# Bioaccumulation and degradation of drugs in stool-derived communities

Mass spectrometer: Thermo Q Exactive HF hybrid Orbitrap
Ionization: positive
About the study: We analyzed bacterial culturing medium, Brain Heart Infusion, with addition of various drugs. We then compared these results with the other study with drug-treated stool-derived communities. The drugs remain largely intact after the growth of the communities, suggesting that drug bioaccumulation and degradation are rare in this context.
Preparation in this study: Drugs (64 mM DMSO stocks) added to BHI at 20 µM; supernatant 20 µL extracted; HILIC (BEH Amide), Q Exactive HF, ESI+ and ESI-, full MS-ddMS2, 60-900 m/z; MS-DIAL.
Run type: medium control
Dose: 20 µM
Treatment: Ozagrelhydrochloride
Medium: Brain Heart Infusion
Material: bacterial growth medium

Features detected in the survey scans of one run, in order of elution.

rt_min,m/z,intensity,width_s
1.92,372.2126,4.8e5,4
1.92,586.3813,4.4e5,3
1.92,431.2651,4.2e5,5
1.92,256.1332,3.9e5,2
1.92,372.2240,3.8e5,4
1.92,369.2134,3.7e5,5
1.92,153.0407,1.9e6,2
1.92,134.0713,1.9e6,3
1.92,169.2570,1.3e6,2
1.92,66.1159,6.1e5,3
1.92,130.0863,5.3e5,9
1.92,312.1299,5.0e5,3
1.92,370.0695,4.9e5,5
1.92,337.2234,4.8e5,3
1.92,188.1392,4.2e5,3
1.92,225.1596,4.1e5,7
1.92,84.1263,4.1e5,2
1.92,581.3657,3.9e5,3
1.92,590.3295,3.6e5,2
1.93,365.1820,3.4e6,3
1.93,74.0969,2.0e6,19
1.93,507.2816,1.5e6,3
1.93,324.0640,1.1e6,5
1.93,165.1022,1.1e6,4
1.93,133.0721,8.2e5,3
1.93,60.0579,7.5e5,10
1.93,275.1389,6.0e5,7
1.93,103.0545,3.5e5,5
1.94,138.0914,4.1e6,3
1.94,222.1713,3.4e6,3
1.94,60.0643,2.0e6,9
1.94,206.0846,1.9e6,3
1.94,205.0642,1.8e6,3
1.94,128.1071,1.8e6,4
1.94,479.2615,1.0e6,3
1.94,270.1448,1.0e6,4
1.94,231.1338,9.6e5,9
1.94,203.0485,7.8e5,4
1.94,568.2979,6.2e5,4
1.94,322.1872,5.1e5,2
1.94,146.1288,4.8e5,3
1.94,406.1972,4.4e5,3
1.94,701.3873,4.4e5,3
1.94,216.1230,4.3e5,3
1.94,339.1663,3.8e5,5
1.94,338.1822,3.8e5,2
1.94,234.1336,3.7e5,6
1.95,473.2762,3.7e6,3
1.95,190.1073,1.9e6,7
1.95,427.2188,1.8e6,4
1.95,264.1342,1.7e6,4
1.95,221.1033,1.5e6,3
1.95,475.2925,1.3e6,4
1.95,392.2545,1.2e6,3
1.95,479.2115,1.2e6,3
1.95,287.1716,1.1e6,3
1.95,366.2019,9.3e5,2
1.95,211.1077,7.5e5,4
1.95,511.1485,6.6e5,4
1.95,115.0868,6.4e5,4
1.95,573.3034,6.2e5,3
1.95,230.1863,5.4e5,3
1.95,330.1812,4.9e5,3
1.95,141.0659,4.8e5,5
1.95,259.1440,4.1e5,5
1.95,228.1343,3.8e5,4
1.95,125.0711,3.7e6,5
1.95,544.2403,2.6e6,2
1.95,303.1702,2.1e6,6
1.95,262.0975,1.8e6,2
1.95,242.1863,1.3e6,2
1.95,151.0866,9.2e5,3
1.95,574.2865,5.6e5,3
1.95,144.1019,5.2e5,19
1.95,641.3298,4.7e5,4
1.95,251.1004,4.2e5,4
1.95,374.1825,4.1e5,2
1.95,449.2006,3.7e5,3
1.95,84.0452,3.4e5,3
1.95,586.3601,3.4e5,3
1.96,126.0663,3.5e6,1
1.96,70.0656,2.3e6,2
1.96,175.0866,2.1e6,2
1.96,604.3341,1.2e6,3
1.96,295.1288,9.2e5,4
1.96,329.0429,7.7e5,5
1.96,572.3657,6.8e5,3
1.96,160.1332,5.9e5,5
1.96,245.1282,5.3e5,3
1.96,150.0661,4.0e5,3
1.96,265.1180,3.5e5,6
1.97,203.1026,2.2e6,5
1.97,172.1080,2.1e6,3
1.97,239.1753,2.0e6,2
1.97,389.1494,9.0e5,2
1.97,283.1288,7.5e5,2
1.97,184.0968,6.5e5,2
1.97,259.1035,6.2e5,2
1.97,193.0972,6.1e5,3
1.97,318.2176,5.9e5,2
